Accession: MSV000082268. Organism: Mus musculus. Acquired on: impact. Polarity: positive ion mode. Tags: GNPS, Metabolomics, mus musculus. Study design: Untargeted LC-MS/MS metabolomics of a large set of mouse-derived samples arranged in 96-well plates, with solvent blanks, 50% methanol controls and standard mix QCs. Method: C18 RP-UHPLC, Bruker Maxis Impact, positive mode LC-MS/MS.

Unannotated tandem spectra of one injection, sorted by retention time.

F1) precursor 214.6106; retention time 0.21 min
<pre>
81.0441 (890)
82.0521 (529)
82.0644 (825)
83.0602 (1271)
84.0796 (3269)
84.9596 (7285)
93.0463 (941)
95.0484 (645)
95.0583 (877)
102.9698 (2625)
110.0711 (10000)
123.0536 (593)
124.0351 (503)
125.9779 (664)
126.0870 (548)
130.0855 (961)
130.9347 (1432)
135.0569 (600)
148.9418 (555)
158.9268 (2043)
176.9365 (1747)
194.9493 (1031)
</pre>

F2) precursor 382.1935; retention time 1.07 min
<pre>
72.0806 (426)
74.0601 (241)
101.0700 (1067)
110.0954 (203)
112.0733 (214)
128.1053 (1835)
129.1010 (799)
136.0739 (975)
155.1155 (383)
165.0516 (600)
173.1264 (10000)
174.1299 (964)
181.1314 (439)
182.0793 (519)
201.1214 (496)
209.1254 (264)
281.1454 (265)
</pre>

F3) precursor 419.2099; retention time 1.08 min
<pre>
86.0964 (1428)
102.0532 (4937)
126.0531 (922)
132.1002 (4785)
155.0792 (2379)
171.0734 (880)
173.0895 (10000)
173.1264 (5127)
174.0947 (735)
174.1305 (576)
183.1102 (756)
189.0832 (767)
199.0688 (724)
201.0852 (4951)
201.1211 (2081)
202.0891 (517)
219.1309 (5918)
220.1352 (558)
229.1145 (809)
270.1064 (677)
288.1156 (807)
312.1522 (552)
</pre>

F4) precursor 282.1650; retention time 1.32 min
<pre>
70.0645 (300)
84.0443 (414)
86.0956 (481)
95.0597 (485)
103.0530 (1025)
110.0692 (567)
112.0846 (308)
116.0697 (810)
120.0789 (10000)
121.0794 (763)
122.0678 (341)
131.1159 (448)
148.0476 (453)
158.0902 (511)
160.0781 (323)
175.1159 (1066)
188.0799 (635)
216.0728 (672)
218.0889 (459)
227.1000 (1024)
268.1339 (453)
269.1237 (325)
</pre>

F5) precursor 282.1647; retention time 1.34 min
<pre>
70.0633 (305)
84.0426 (372)
84.0817 (309)
86.0976 (663)
95.0575 (327)
103.0530 (1243)
110.0700 (391)
116.0675 (701)
120.0786 (10000)
121.0809 (843)
128.0808 (316)
130.0932 (381)
148.0482 (475)
154.0588 (307)
158.0909 (406)
175.1163 (1273)
188.0773 (695)
216.0721 (365)
218.0882 (426)
227.0994 (677)
268.1384 (398)
269.1184 (367)
</pre>

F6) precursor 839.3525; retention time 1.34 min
<pre>
217.0785 (2937)
244.0887 (2184)
328.1093 (2195)
346.1199 (3870)
373.1302 (3530)
391.1407 (3440)
415.1405 (2510)
433.1514 (2446)
502.1721 (2710)
520.1815 (5444)
571.1926 (2480)
589.2020 (7134)
590.2045 (1865)
607.2133 (6108)
608.2148 (1565)
684.2737 (1987)
692.3007 (1603)
702.2845 (8296)
703.2886 (2859)
720.2959 (5493)
721.3007 (2094)
839.3526 (10000)
</pre>

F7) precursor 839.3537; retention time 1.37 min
<pre>
217.0789 (3440)
244.0885 (2332)
328.1106 (2454)
346.1195 (4373)
373.1305 (3564)
391.1410 (3384)
415.1405 (2842)
433.1511 (2708)
502.1710 (2795)
520.1818 (5645)
571.1917 (2830)
589.2028 (7690)
590.2072 (2100)
607.2120 (6631)
608.2145 (2037)
684.2754 (2668)
692.3006 (1833)
702.2850 (8486)
703.2875 (3086)
720.2953 (5176)
721.2982 (2083)
839.3523 (10000)
</pre>

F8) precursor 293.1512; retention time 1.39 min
<pre>
84.0427 (648)
84.0798 (1630)
91.0528 (2002)
118.0633 (1248)
119.0473 (2239)
120.0790 (1095)
129.0993 (3845)
130.0633 (992)
132.0789 (1343)
136.0735 (10000)
137.0761 (480)
144.0780 (1622)
146.0579 (4795)
147.0415 (1289)
159.0885 (1587)
170.0589 (811)
188.0681 (9131)
189.0714 (1459)
205.0930 (524)
222.1192 (406)
239.1464 (609)
240.1298 (421)
</pre>

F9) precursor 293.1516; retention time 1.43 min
<pre>
84.0419 (464)
84.0799 (1294)
91.0532 (1870)
107.0470 (468)
118.0630 (975)
119.0470 (2468)
120.0782 (963)
129.0997 (3267)
130.0635 (664)
132.0783 (1027)
136.0733 (8765)
137.0778 (660)
144.0789 (1675)
146.0576 (5737)
147.0428 (829)
147.0581 (829)
159.0897 (1683)
170.0556 (654)
188.0675 (10000)
189.0714 (1571)
205.0942 (579)
239.1478 (646)
</pre>

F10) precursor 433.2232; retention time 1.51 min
<pre>
84.0789 (3613)
129.0992 (7803)
136.0737 (2211)
144.0990 (9819)
150.0904 (5859)
161.1262 (4761)
180.0983 (3564)
182.1144 (2915)
198.1089 (3147)
207.1109 (2310)
216.0963 (2360)
216.1204 (8022)
241.1274 (4055)
244.0882 (3486)
248.1561 (10000)
264.1308 (5176)
292.1259 (5127)
322.1341 (3684)
391.2039 (5557)
406.2065 (2274)
421.1667 (8354)
431.2511 (3994)
</pre>

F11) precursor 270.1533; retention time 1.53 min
<pre>
84.0799 (3306)
86.0929 (457)
93.0679 (381)
103.0531 (2539)
104.0556 (287)
112.0353 (278)
115.0471 (505)
120.0785 (10000)
121.0817 (948)
129.0999 (4500)
130.0841 (2057)
139.0835 (470)
147.1097 (1081)
152.1378 (390)
157.0575 (546)
184.1030 (395)
197.1602 (323)
209.0904 (1019)
218.1453 (626)
224.1670 (294)
226.1162 (746)
244.1268 (301)
</pre>

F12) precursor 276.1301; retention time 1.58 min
<pre>
110.0685 (674)
118.0628 (880)
130.0617 (705)
132.0779 (773)
142.0611 (298)
143.0694 (360)
144.0776 (1427)
145.0802 (244)
146.0575 (6064)
147.0603 (438)
155.0896 (218)
159.0884 (1449)
170.0571 (881)
188.0673 (10000)
189.0703 (1011)
205.0928 (509)
</pre>
